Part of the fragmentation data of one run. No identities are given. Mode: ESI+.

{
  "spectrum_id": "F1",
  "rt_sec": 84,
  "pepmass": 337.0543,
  "peakList": {"91.0417": 45, "98.9733": 55, "105.0330": 66, "116.0776": 52, "136.0766": 46, "156.0776": 58, "158.0679": 52, "172.1071": 45, "176.0684": 238, "177.0789": 48, "178.0804": 46, "183.0692": 48, "205.0507": 45, "206.9015": 57, "231.0939": 55, "233.0849": 46, "236.0946": 49, "283.1219": 61, "302.0936": 64, "306.2831": 63, "311.0828": 57, "337.0571": 999}
}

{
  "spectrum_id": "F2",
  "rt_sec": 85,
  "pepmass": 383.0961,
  "peakList": {"92.0576": 62, "147.0483": 87, "159.0805": 70, "163.8787": 77, "169.1207": 83, "175.0432": 66, "177.0578": 122, "194.0109": 64, "201.1704": 99, "229.0958": 83, "253.0078": 64, "262.1538": 70, "263.0983": 79, "268.2311": 68, "291.0307": 77, "298.1437": 72, "311.0681": 77, "317.1093": 81, "328.2498": 66, "364.0809": 77, "381.0854": 81, "383.0964": 999}
}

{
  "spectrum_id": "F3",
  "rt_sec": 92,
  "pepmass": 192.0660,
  "peakList": {"128.9547": 64, "140.0659": 69, "150.0248": 56, "161.0665": 102, "170.0794": 69, "173.0895": 51, "177.0089": 64, "177.0428": 219, "184.0703": 75, "192.0664": 999}
}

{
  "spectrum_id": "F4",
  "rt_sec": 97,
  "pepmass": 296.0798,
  "peakList": {"98.9750": 81, "131.0036": 40, "146.9945": 47, "156.0263": 37, "161.0145": 51, "163.0391": 964, "164.0408": 51, "170.0242": 43, "189.0103": 43, "203.0218": 49, "219.0181": 118, "221.0376": 39, "237.0276": 94, "255.0176": 40, "255.0524": 83, "264.0576": 94, "273.0636": 999, "274.0670": 45, "275.0618": 38, "282.0683": 54, "285.0742": 94, "291.0355": 130}
}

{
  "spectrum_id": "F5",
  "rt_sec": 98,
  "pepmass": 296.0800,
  "peakList": {"105.0334": 325, "112.9904": 110, "136.0767": 95, "151.0749": 38, "163.0401": 847, "164.0432": 93, "165.0426": 41, "175.0373": 43, "177.0061": 64, "182.9992": 53, "200.0364": 49, "207.0645": 76, "237.0252": 57, "255.0574": 108, "264.0537": 92, "273.0276": 75, "273.0638": 999, "274.0356": 39, "282.0688": 124, "284.7711": 42, "285.0744": 128, "287.0519": 49}
}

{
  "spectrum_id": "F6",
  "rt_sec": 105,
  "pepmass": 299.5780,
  "peakList": {"85.0282": 201, "128.9866": 175, "145.1189": 113, "146.9851": 140, "172.9894": 135, "175.0396": 327, "176.0179": 153, "185.0108": 131, "193.0296": 179, "193.0530": 912, "194.0571": 148, "201.0379": 126, "212.9885": 157, "215.0373": 135, "219.0140": 122, "231.0975": 166, "265.1044": 179, "276.0741": 166, "279.0620": 999, "280.0586": 131, "285.1324": 131, "288.0748": 323}
}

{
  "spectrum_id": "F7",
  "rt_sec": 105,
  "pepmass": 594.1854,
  "peakList": {"119.0469": 39, "120.0869": 23, "131.0511": 26, "147.0443": 67, "155.0691": 29, "175.0399": 79, "176.0442": 31, "189.0040": 29, "193.0495": 28, "207.0655": 999, "208.0672": 48, "209.0728": 27, "301.0136": 24, "351.1071": 56, "369.1238": 237, "370.1236": 33, "421.0114": 27, "491.1349": 28, "591.2579": 49, "592.2332": 36, "592.2694": 33, "594.1851": 159}
}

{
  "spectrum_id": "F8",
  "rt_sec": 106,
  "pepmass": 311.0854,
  "peakList": {"85.0269": 315, "105.0345": 198, "111.0486": 124, "111.9289": 132, "127.0370": 245, "146.9973": 140, "163.0143": 152, "169.0685": 132, "170.0224": 120, "176.0758": 132, "188.9909": 136, "193.0483": 346, "259.0928": 144, "264.0855": 210, "266.0871": 140, "269.9558": 280, "279.0645": 999, "288.0729": 548, "290.0089": 136, "291.0424": 152, "296.1378": 136, "297.0771": 249}
}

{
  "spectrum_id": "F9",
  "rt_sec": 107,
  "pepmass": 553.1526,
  "peakList": {"109.0287": 147, "123.0827": 121, "147.0360": 147, "152.0215": 147, "176.0450": 187, "207.0605": 231, "208.0708": 275, "245.0442": 158, "252.0955": 191, "287.0687": 132, "312.1018": 125, "331.0989": 250, "332.1042": 125, "394.0917": 176, "473.0521": 125, "478.1617": 140, "495.0332": 180, "509.1479": 169, "518.2178": 132, "550.1678": 195, "551.2173": 169, "553.1603": 999}
}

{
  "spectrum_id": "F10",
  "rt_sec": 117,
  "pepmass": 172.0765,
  "peakList": {"88.9536": 238, "91.0264": 71, "111.0809": 67, "121.1051": 71, "122.0214": 75, "128.0480": 84, "130.0094": 96, "144.0717": 117, "148.0172": 184, "149.9389": 88, "150.0165": 284, "151.0197": 79, "155.1065": 100, "156.9652": 96, "158.0110": 50, "159.0438": 71, "172.0769": 999}
}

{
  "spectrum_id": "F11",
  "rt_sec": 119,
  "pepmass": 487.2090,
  "peakList": {"119.0895": 40, "121.0286": 79, "133.0499": 82, "159.0695": 41, "160.0791": 72, "160.9745": 40, "161.0797": 47, "176.0739": 56, "176.1221": 44, "185.0392": 45, "215.0846": 45, "218.0773": 69, "239.1357": 61, "259.0944": 38, "265.0829": 52, "266.0629": 39, "280.0979": 134, "484.6754": 52, "485.0401": 39, "485.1736": 55, "485.2030": 86, "487.2100": 999}
}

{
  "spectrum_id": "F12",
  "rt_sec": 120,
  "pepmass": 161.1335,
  "peakList": {"81.0650": 88, "85.0644": 75, "97.9694": 64, "105.0709": 47, "119.0888": 54, "120.0924": 68, "133.0958": 64, "138.0191": 51, "143.0692": 64, "147.1075": 91, "161.1351": 999}
}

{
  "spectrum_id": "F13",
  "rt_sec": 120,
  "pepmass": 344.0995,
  "peakList": {"81.0285": 77, "95.0871": 70, "98.9754": 68, "106.0655": 134, "134.0598": 999, "136.0861": 75, "163.0717": 91, "175.0772": 89, "180.0678": 68, "202.0811": 82, "220.9982": 77, "233.0682": 89, "257.0297": 75, "271.0573": 80, "303.3561": 70, "306.0121": 66, "321.0438": 113, "325.0684": 63, "325.1039": 75, "325.3197": 73, "332.0836": 96, "344.1019": 190}
}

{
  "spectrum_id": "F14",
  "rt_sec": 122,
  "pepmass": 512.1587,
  "peakList": {"159.0476": 26, "173.0618": 23, "175.0392": 190, "176.0435": 24, "187.0441": 53, "187.0769": 28, "201.0575": 35, "208.0638": 36, "229.0866": 999, "230.0876": 140, "259.0932": 20, "281.0806": 25, "391.1421": 233, "509.1870": 32, "510.1967": 22, "512.1624": 56}
}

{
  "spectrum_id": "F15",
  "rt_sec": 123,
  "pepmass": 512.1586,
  "peakList": {"175.0417": 94, "187.0387": 45, "187.0793": 33, "229.0873": 999, "230.0916": 162, "391.1413": 189, "392.1433": 48, "509.1402": 22, "509.1720": 35, "512.1580": 47}
}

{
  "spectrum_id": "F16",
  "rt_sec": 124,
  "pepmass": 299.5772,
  "peakList": {"86.0287": 145, "116.9785": 129, "143.0248": 153, "149.0145": 234, "165.1013": 129, "173.0299": 129, "173.0656": 153, "177.0122": 165, "193.0495": 999, "194.0513": 306, "201.1059": 133, "219.0214": 153, "222.0831": 189, "237.0268": 350, "245.0182": 129, "267.0435": 169, "279.0949": 197, "288.0733": 931, "288.1022": 395, "291.0368": 278, "293.0549": 161, "297.0722": 193}
}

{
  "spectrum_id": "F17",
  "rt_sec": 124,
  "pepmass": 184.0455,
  "peakList": {"97.9708": 187, "113.9663": 131, "131.9808": 112, "141.9579": 639, "142.1719": 210, "144.0010": 93, "151.0157": 131, "154.9911": 84, "159.9688": 999, "161.0255": 159, "161.9551": 131, "165.0563": 224, "174.9864": 93, "177.9773": 397, "180.9952": 126}
}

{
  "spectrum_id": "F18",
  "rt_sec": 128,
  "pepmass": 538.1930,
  "peakList": {"107.0821": 586, "121.0275": 412, "122.0280": 532, "151.0372": 358, "179.0333": 422, "190.0846": 431, "191.1439": 477, "195.0650": 367, "201.1703": 578, "207.0638": 999, "209.1529": 760, "210.1596": 376, "227.0957": 367, "239.0993": 376, "289.1140": 449, "299.0965": 458, "331.0833": 513, "498.5012": 669, "507.4862": 394, "510.0138": 550, "535.2513": 522, "538.2005": 980}
}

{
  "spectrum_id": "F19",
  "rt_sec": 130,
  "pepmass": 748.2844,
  "peakList": {"147.0441": 141, "174.0948": 54, "175.0359": 101, "176.0413": 67, "177.0583": 59, "193.0508": 148, "193.1595": 60, "207.0668": 457, "218.1195": 254, "219.1217": 47, "331.0750": 53, "336.1467": 89, "380.0294": 53, "380.1707": 999, "381.1230": 48, "381.1780": 202, "382.1772": 149, "405.1538": 55, "586.2314": 444, "587.2308": 174, "746.7625": 53, "748.2858": 989}
}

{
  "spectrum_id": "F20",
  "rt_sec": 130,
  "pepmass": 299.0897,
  "peakList": {"119.0865": 154, "121.0667": 184, "134.9993": 159, "146.0619": 144, "159.1182": 184, "193.0508": 308, "195.0506": 174, "201.0429": 164, "211.2100": 154, "214.0837": 149, "219.0130": 204, "221.0103": 164, "222.0871": 159, "237.0207": 204, "240.0124": 174, "241.0506": 169, "249.0590": 169, "258.0583": 303, "266.0803": 204, "281.0637": 149, "285.2400": 174, "299.0908": 999}
}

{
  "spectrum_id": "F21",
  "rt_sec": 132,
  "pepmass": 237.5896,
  "peakList": {"127.0331": 349, "147.0445": 29, "175.0393": 205, "186.1064": 337, "187.0405": 116, "187.1089": 39, "203.0712": 999, "204.0757": 115, "205.0737": 26, "230.0963": 384, "231.0997": 82}
}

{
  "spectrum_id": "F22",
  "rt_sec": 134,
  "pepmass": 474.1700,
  "peakList": {"121.0278": 38, "126.0255": 67, "127.0328": 209, "175.0394": 74, "177.0537": 125, "185.0989": 730, "186.1045": 109, "187.1020": 29, "189.1262": 29, "203.0713": 160, "207.0634": 27, "207.1371": 64, "225.1474": 75, "230.0986": 32, "245.0832": 31, "339.1103": 26, "371.0979": 46, "430.1048": 27, "430.1804": 961, "431.1819": 304, "432.1758": 58, "474.1677": 999}
}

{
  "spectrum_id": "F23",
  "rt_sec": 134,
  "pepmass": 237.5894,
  "peakList": {"127.0333": 289, "129.0701": 76, "131.0513": 147, "133.1040": 87, "158.9973": 98, "167.0842": 65, "175.0376": 158, "175.0743": 98, "179.0218": 67, "184.9698": 73, "186.1048": 271, "187.0411": 125, "191.1053": 62, "203.0715": 839, "204.0543": 80, "204.0827": 78, "216.1009": 73, "219.1054": 107, "228.0757": 67, "230.0960": 999, "231.0938": 129, "232.0921": 91}
}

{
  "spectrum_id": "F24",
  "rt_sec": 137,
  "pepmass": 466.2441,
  "peakList": {"86.0329": 300, "119.0852": 389, "121.0675": 549, "126.0665": 330, "138.0928": 330, "141.0526": 339, "149.0996": 589, "154.0580": 310, "181.0935": 629, "193.0527": 419, "210.0286": 400, "217.0971": 310, "218.1248": 350, "234.2561": 310, "235.0477": 360, "243.0717": 320, "265.0477": 320, "289.0547": 999, "311.1485": 430, "319.1462": 320, "321.0470": 339, "385.1595": 339}
}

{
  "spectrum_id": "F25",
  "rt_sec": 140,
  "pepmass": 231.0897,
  "peakList": {"124.0394": 644, "128.9864": 444, "132.0514": 555, "134.0699": 444, "142.0566": 466, "160.0464": 466, "163.0279": 577, "176.0420": 466, "181.0894": 444, "188.0419": 577, "189.0147": 444, "190.1147": 422, "201.0531": 555, "201.0904": 710, "207.1381": 910, "214.0545": 577, "215.0679": 555, "217.0311": 400, "223.0842": 866, "225.1582": 977, "227.9498": 488, "229.0837": 999}
}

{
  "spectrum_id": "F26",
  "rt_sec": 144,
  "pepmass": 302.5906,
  "peakList": {"85.0284": 355, "105.0085": 235, "105.0321": 600, "116.8830": 250, "128.9875": 168, "143.0021": 336, "191.0432": 221, "200.0456": 360, "211.0795": 207, "219.0215": 211, "224.1088": 778, "237.0251": 586, "238.0403": 230, "255.0385": 235, "259.1013": 380, "271.0683": 240, "279.0402": 999, "280.0429": 288, "280.0643": 567, "284.0751": 269, "293.0837": 197, "298.0662": 408}
}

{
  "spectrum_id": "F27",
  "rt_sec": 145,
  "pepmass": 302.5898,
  "peakList": {"85.0284": 235, "98.9753": 226, "105.0319": 913, "177.0089": 658, "201.0075": 336, "206.0995": 235, "209.1033": 216, "219.0207": 984, "224.1023": 711, "225.0528": 245, "225.1101": 255, "237.0275": 509, "253.0513": 245, "259.0916": 216, "279.0380": 999, "281.0876": 408, "282.0868": 235, "284.0723": 331, "290.0650": 211, "293.0778": 269, "298.0767": 581, "299.0778": 351}
}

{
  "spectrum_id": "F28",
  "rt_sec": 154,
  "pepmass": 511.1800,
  "peakList": {"121.0289": 59, "188.0725": 216, "189.0714": 25, "200.0699": 33, "210.0926": 66, "212.0707": 40, "213.0754": 23, "223.0975": 181, "224.1027": 31, "225.1016": 23, "242.1189": 373, "243.1219": 59, "260.1298": 176, "261.0789": 23, "339.0731": 42, "407.1326": 71, "425.1411": 911, "426.1461": 146, "427.1430": 24, "508.1837": 337, "509.1852": 125, "511.1804": 999}
}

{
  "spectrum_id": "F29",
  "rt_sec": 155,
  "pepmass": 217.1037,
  "peakList": {"79.0539": 30, "81.0703": 36, "95.0485": 30, "106.0640": 26, "116.0525": 25, "121.0645": 817, "122.0703": 107, "128.0622": 27, "132.0486": 27, "134.0078": 24, "134.0604": 999, "135.0606": 90, "138.0914": 43, "145.1008": 51, "152.0703": 24, "170.0455": 25, "173.0815": 24, "179.0444": 33, "193.0607": 46, "195.0260": 28, "209.0914": 32, "217.1034": 133}
}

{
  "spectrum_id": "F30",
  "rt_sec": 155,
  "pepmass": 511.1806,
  "peakList": {"127.0367": 74, "179.1440": 49, "188.0697": 166, "205.0860": 42, "219.0216": 39, "223.0955": 85, "225.1106": 40, "225.1545": 77, "229.1232": 44, "242.1191": 274, "243.1232": 79, "243.1570": 69, "245.0809": 91, "247.1004": 52, "249.1106": 45, "260.1276": 201, "281.0744": 85, "425.1432": 579, "426.1432": 71, "508.1790": 379, "509.1809": 200, "511.1795": 999}
}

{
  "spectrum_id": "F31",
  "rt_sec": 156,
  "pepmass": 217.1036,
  "peakList": {"83.0824": 40, "91.0532": 29, "92.0553": 29, "116.0500": 54, "121.0651": 999, "121.1577": 24, "122.0695": 75, "132.0436": 38, "134.0601": 538, "135.0661": 106, "145.1053": 36, "157.0650": 24, "170.1985": 37, "171.0340": 30, "173.0300": 34, "175.0177": 32, "179.0521": 37, "184.0841": 29, "184.2284": 33, "192.0280": 35, "193.2426": 28, "217.1001": 148}
}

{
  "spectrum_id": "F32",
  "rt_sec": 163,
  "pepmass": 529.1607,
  "peakList": {"184.0361": 253, "207.0634": 485, "223.0607": 452, "231.1037": 332, "245.0826": 423, "246.0848": 464, "259.1321": 224, "289.0510": 352, "299.1190": 423, "317.1273": 564, "341.1299": 294, "355.1401": 294, "359.1367": 270, "383.1370": 630, "443.1677": 526, "461.1792": 265, "485.1635": 448, "526.2240": 315, "526.2561": 232, "527.2028": 369, "527.2474": 680, "529.1600": 999}
}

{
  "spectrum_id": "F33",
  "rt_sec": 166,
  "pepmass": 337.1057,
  "peakList": {"89.0181": 57, "97.0256": 65, "110.9717": 61, "122.0981": 48, "171.0001": 77, "177.0573": 98, "187.0298": 67, "190.0606": 54, "195.0642": 54, "203.0253": 54, "213.0753": 134, "242.0849": 57, "243.1164": 50, "257.0990": 61, "258.0475": 57, "260.1018": 52, "261.0799": 52, "305.0875": 96, "314.0712": 59, "315.0903": 61, "317.0892": 61, "337.1070": 999}
}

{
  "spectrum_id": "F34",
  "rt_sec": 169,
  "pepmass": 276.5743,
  "peakList": {"98.9763": 59, "119.0498": 180, "124.9917": 183, "143.0023": 163, "147.0443": 283, "161.0136": 194, "175.0389": 604, "177.0070": 98, "179.0224": 161, "185.0126": 146, "203.0250": 401, "207.0660": 999, "208.0702": 120, "213.0461": 85, "221.0341": 245, "222.0470": 300, "223.0502": 52, "231.0554": 71, "237.0292": 61, "256.0620": 464, "263.0441": 175, "265.0659": 334}
}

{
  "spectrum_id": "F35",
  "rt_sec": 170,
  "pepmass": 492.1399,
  "peakList": {"119.0485": 33, "147.0445": 54, "175.0396": 218, "207.0662": 999, "208.0692": 121, "349.0652": 21, "351.1103": 50, "369.1187": 177, "370.1204": 25, "409.1102": 249, "410.1127": 46, "440.1152": 41, "492.1411": 26}
}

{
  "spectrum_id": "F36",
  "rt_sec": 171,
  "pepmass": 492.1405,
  "peakList": {"147.0433": 62, "175.0399": 236, "176.0410": 39, "207.0659": 999, "208.0708": 139, "229.0856": 62, "247.1004": 61, "351.1078": 66, "352.1097": 21, "369.1190": 138, "370.1249": 31, "391.1012": 27, "409.1096": 341, "410.1213": 36, "440.1148": 29}
}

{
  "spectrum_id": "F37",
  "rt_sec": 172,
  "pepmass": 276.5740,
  "peakList": {"98.9770": 167, "116.9888": 112, "119.0498": 136, "124.9902": 246, "147.0444": 238, "148.0483": 144, "172.0736": 123, "175.0353": 476, "179.0255": 152, "179.0688": 120, "195.0625": 157, "203.0235": 405, "207.0668": 999, "208.0674": 285, "221.0341": 259, "222.0481": 497, "234.9515": 207, "252.9702": 125, "256.0644": 335, "257.9633": 125, "263.0419": 173, "265.0746": 144}
}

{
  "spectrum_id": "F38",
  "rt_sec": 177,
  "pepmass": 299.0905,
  "peakList": {"121.0730": 159, "140.0428": 80, "145.0283": 100, "170.9989": 93, "175.0414": 211, "177.0109": 93, "180.9959": 80, "193.0236": 104, "196.1204": 90, "198.1010": 107, "207.0569": 138, "230.0804": 131, "234.9576": 107, "248.9399": 83, "255.0851": 145, "260.0282": 100, "266.0733": 93, "278.0921": 128, "281.0782": 114, "290.0721": 83, "297.2531": 90, "299.0907": 999}
}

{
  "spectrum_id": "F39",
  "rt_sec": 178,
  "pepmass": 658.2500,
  "peakList": {"165.0757": 61, "175.0387": 188, "177.0537": 78, "192.0645": 110, "207.0661": 192, "213.0952": 62, "218.0819": 414, "219.0841": 78, "229.0650": 55, "229.0868": 58, "237.0269": 62, "266.1481": 58, "272.1306": 500, "273.1295": 161, "290.1392": 769, "291.1410": 150, "319.1888": 64, "348.0776": 61, "355.1135": 69, "434.1787": 57, "655.2577": 76, "658.2525": 999}
}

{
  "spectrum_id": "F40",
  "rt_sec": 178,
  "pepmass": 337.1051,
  "peakList": {"81.0733": 108, "143.0061": 99, "163.0618": 111, "205.0159": 92, "206.9374": 80, "207.0693": 239, "209.1187": 105, "227.1116": 108, "245.0911": 118, "254.0427": 86, "259.0265": 83, "264.1385": 99, "272.1009": 127, "273.0851": 111, "279.1248": 80, "286.1273": 86, "294.9112": 102, "299.8959": 89, "308.9162": 115, "313.0768": 83, "328.0835": 118, "337.1033": 999}
}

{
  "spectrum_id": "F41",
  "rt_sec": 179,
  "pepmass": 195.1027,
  "peakList": {"79.0536": 100, "107.0473": 297, "115.0572": 156, "118.0750": 62, "133.0661": 62, "135.0448": 261, "135.0778": 220, "136.0837": 76, "152.0226": 73, "161.0405": 141, "162.0073": 97, "163.0756": 867, "164.0845": 100, "167.0741": 215, "171.0340": 112, "176.1967": 123, "179.0472": 97, "179.1053": 68, "180.0784": 194, "182.0493": 176, "184.0527": 109, "195.1037": 999}
}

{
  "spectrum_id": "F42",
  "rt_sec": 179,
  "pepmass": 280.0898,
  "peakList": {"85.0292": 323, "116.9908": 215, "128.9806": 146, "129.0528": 129, "142.9976": 151, "165.0557": 138, "176.0829": 138, "189.1173": 103, "191.0368": 168, "200.9897": 134, "213.9277": 220, "217.1215": 112, "223.0583": 142, "232.0668": 108, "237.0153": 125, "238.9332": 138, "249.0511": 202, "258.1151": 103, "262.0760": 155, "268.7578": 134, "272.0545": 319, "280.0886": 999}
}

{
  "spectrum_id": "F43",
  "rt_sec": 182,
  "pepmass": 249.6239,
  "peakList": {"119.0805": 110, "128.9842": 137, "158.0650": 150, "158.9969": 287, "164.0463": 114, "167.0541": 105, "169.0882": 201, "177.0089": 246, "185.0626": 114, "186.0148": 114, "189.0311": 137, "190.0956": 146, "191.0654": 182, "196.0260": 114, "208.1055": 110, "226.9964": 155, "229.1096": 324, "231.0644": 150, "232.0693": 155, "237.0731": 141, "238.1152": 999, "248.1229": 233}
}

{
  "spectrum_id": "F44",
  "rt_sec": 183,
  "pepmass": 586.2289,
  "peakList": {"119.0516": 52, "145.0542": 40, "147.0444": 81, "151.0796": 38, "174.0935": 79, "175.0406": 152, "176.0452": 36, "197.1357": 30, "200.1080": 71, "205.1260": 81, "207.0654": 345, "218.1170": 186, "219.1195": 58, "223.0995": 32, "317.1086": 32, "380.1726": 746, "381.1772": 133, "565.1343": 31, "568.2089": 34, "583.1831": 32, "583.2601": 40, "586.2291": 999}
}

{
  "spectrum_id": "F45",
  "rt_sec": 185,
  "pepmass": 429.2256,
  "peakList": {"145.0978": 636, "169.0658": 431, "187.0734": 454, "199.1461": 454, "219.1219": 465, "263.1407": 511, "280.1440": 477, "282.0762": 454, "295.2055": 726, "305.1914": 715, "313.2193": 397, "322.0949": 556, "328.0769": 443, "328.1187": 431, "335.3892": 465, "350.2686": 533, "368.0910": 500, "393.1811": 999, "409.1993": 420, "411.1679": 613, "411.2150": 999, "412.2038": 431}
}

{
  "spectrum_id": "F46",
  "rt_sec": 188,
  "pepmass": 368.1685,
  "peakList": {"85.0308": 218, "91.0563": 131, "149.0976": 270, "157.0219": 155, "163.1139": 119, "175.0390": 369, "181.0537": 131, "199.1118": 159, "207.0703": 436, "278.1430": 309, "296.1496": 135, "312.0847": 135, "313.1512": 143, "337.1304": 139, "339.1256": 127, "350.1566": 305, "350.6589": 325, "355.1569": 123, "359.1637": 956, "359.6570": 325, "366.1446": 135, "368.1716": 999}
}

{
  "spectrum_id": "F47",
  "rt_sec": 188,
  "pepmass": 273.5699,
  "peakList": {"109.1023": 369, "124.0540": 430, "144.0857": 507, "149.0114": 430, "170.0986": 430, "172.0755": 830, "187.0600": 907, "191.0240": 400, "198.0918": 615, "202.0865": 707, "212.0817": 400, "217.0807": 384, "226.0879": 615, "233.0781": 369, "234.9529": 999, "243.0799": 461, "245.0023": 707, "256.1346": 753, "257.1335": 384, "257.9720": 492, "258.1591": 522, "259.0479": 553}
}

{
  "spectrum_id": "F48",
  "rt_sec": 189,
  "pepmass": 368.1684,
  "peakList": {"85.0297": 213, "98.9778": 143, "109.0235": 143, "121.0982": 143, "123.1184": 139, "127.0454": 139, "136.9907": 235, "151.0788": 148, "171.0841": 148, "175.0488": 209, "177.0635": 139, "177.0819": 143, "207.0660": 999, "245.1195": 139, "260.0657": 182, "279.0422": 148, "287.0449": 169, "307.1178": 217, "348.6727": 174, "350.1549": 165, "359.1646": 413, "359.6678": 269}
}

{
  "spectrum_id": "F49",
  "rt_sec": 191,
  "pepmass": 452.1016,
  "peakList": {"149.0966": 23, "175.0383": 37, "187.0411": 23, "203.0703": 351, "204.0738": 74, "206.0775": 27, "217.0803": 21, "230.0430": 39, "245.0813": 229, "272.1839": 22, "273.0633": 457, "274.0665": 62, "288.0880": 999, "289.0912": 129, "311.1543": 50, "434.0990": 26, "450.1379": 237, "452.0985": 88}
}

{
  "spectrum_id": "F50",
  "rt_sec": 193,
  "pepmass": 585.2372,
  "peakList": {"141.0911": 191, "161.0941": 180, "207.0664": 313, "253.1614": 194, "274.0647": 203, "321.2198": 214, "337.1141": 185, "399.2538": 304, "400.2549": 194, "409.2360": 423, "415.2457": 255, "417.2607": 188, "427.2491": 770, "445.2606": 999, "446.2658": 246, "463.2751": 588, "487.2713": 350, "505.2793": 889, "506.2856": 345, "525.2213": 194, "543.2173": 307, "585.2294": 217}
}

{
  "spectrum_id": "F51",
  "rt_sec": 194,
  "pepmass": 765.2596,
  "peakList": {"207.0681": 76, "395.1872": 64, "421.2014": 129, "439.2161": 65, "457.2238": 121, "465.1978": 91, "483.2094": 187, "493.1595": 93, "501.2139": 98, "511.1693": 80, "589.2083": 228, "590.2263": 82, "675.2511": 104, "676.2430": 102, "701.2165": 999, "702.2204": 290, "703.2177": 128, "719.2278": 111, "720.2319": 62, "761.2782": 134, "762.2942": 286, "763.2817": 96}
}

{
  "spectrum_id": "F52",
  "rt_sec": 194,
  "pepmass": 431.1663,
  "peakList": {"153.0668": 30, "183.1137": 999, "184.1169": 105, "431.1657": 108}
}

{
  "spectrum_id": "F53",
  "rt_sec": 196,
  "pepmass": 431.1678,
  "peakList": {"153.0650": 88, "168.0940": 39, "183.0771": 50, "183.1142": 999, "184.1169": 114, "226.1305": 25, "252.0966": 24, "295.7611": 20, "371.0614": 21, "431.1710": 108}
}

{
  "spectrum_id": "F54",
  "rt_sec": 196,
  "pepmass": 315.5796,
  "peakList": {"137.0593": 641, "147.0447": 248, "149.0594": 663, "158.0648": 252, "165.0543": 999, "175.0398": 416, "177.0099": 212, "204.0075": 141, "207.0627": 906, "209.0834": 164, "228.0437": 146, "228.1175": 168, "250.0395": 318, "255.0558": 225, "274.0579": 230, "279.0662": 177, "285.0850": 155, "290.9814": 172, "295.0641": 442, "296.1311": 186, "298.0402": 252, "304.0808": 331}
}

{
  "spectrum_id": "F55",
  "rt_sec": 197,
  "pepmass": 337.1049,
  "peakList": {"91.0554": 99, "99.0417": 65, "151.0387": 72, "157.0442": 80, "161.0622": 70, "175.0455": 77, "177.0540": 119, "207.0718": 102, "215.0684": 80, "253.0384": 149, "271.0280": 70, "272.1599": 85, "282.0952": 97, "283.1699": 80, "284.0417": 72, "293.3609": 114, "294.8958": 67, "298.9030": 70, "299.0454": 72, "303.0601": 80, "328.0662": 70, "337.1016": 999}
}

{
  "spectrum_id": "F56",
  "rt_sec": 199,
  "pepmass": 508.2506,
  "peakList": {"103.0560": 127, "177.0499": 149, "185.0960": 144, "245.0788": 199, "273.1078": 114, "277.0635": 127, "281.0848": 139, "289.0545": 216, "323.2062": 154, "325.1801": 122, "326.1647": 142, "341.2061": 124, "367.1764": 117, "385.2061": 301, "413.1947": 211, "443.2423": 149, "451.7209": 127, "452.2041": 206, "455.2134": 124, "505.2458": 288, "506.1570": 137, "508.2483": 999}
}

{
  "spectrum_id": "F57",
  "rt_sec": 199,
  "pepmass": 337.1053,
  "peakList": {"107.0532": 60, "145.0287": 61, "175.0412": 100, "185.0564": 63, "186.0460": 61, "190.0182": 60, "219.0532": 58, "229.1206": 92, "241.0563": 71, "243.1204": 54, "252.0625": 60, "267.1785": 83, "273.0782": 60, "277.9081": 58, "294.9139": 75, "299.0464": 88, "299.0902": 61, "304.0803": 60, "312.9331": 85, "325.9496": 56, "326.1423": 69, "337.1026": 999}
}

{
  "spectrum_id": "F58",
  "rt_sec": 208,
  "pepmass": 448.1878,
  "peakList": {"85.0296": 246, "99.0458": 199, "105.0693": 164, "145.0509": 281, "145.0644": 238, "157.0665": 168, "175.0391": 168, "195.1209": 137, "199.0991": 125, "203.0732": 258, "221.0945": 121, "235.1175": 140, "242.1203": 230, "327.0972": 125, "335.0714": 137, "358.1470": 203, "369.1626": 144, "388.1511": 222, "394.9200": 133, "402.0577": 129, "425.8319": 129, "448.1875": 999}
}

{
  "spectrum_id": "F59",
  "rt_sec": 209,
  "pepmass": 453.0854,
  "peakList": {"175.0397": 105, "187.0399": 70, "203.0718": 999, "204.0747": 107, "245.0810": 378, "246.0868": 59, "453.0815": 35}
}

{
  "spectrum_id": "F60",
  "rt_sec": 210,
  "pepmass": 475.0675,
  "peakList": {"95.0140": 28, "97.0289": 30, "175.0425": 66, "187.0357": 32, "203.0695": 186, "204.0750": 37, "229.0790": 27, "231.1043": 32, "245.0820": 70, "247.0840": 28, "267.0647": 115, "275.0172": 30, "285.0733": 105, "286.0761": 38, "287.1010": 27, "343.0552": 39, "371.0616": 52, "423.0366": 34, "423.1099": 34, "431.0710": 33, "441.2610": 26, "475.0675": 999}
}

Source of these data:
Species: Citrus sinensis
Mass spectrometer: maXis 4G
Preparation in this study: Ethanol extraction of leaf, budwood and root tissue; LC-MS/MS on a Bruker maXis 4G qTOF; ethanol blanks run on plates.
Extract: ethanol
Disease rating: 3
Strain: Hamlin scion
Genotype: rootstock Swingle
Material: Roots
Setting: orchard grove
Title: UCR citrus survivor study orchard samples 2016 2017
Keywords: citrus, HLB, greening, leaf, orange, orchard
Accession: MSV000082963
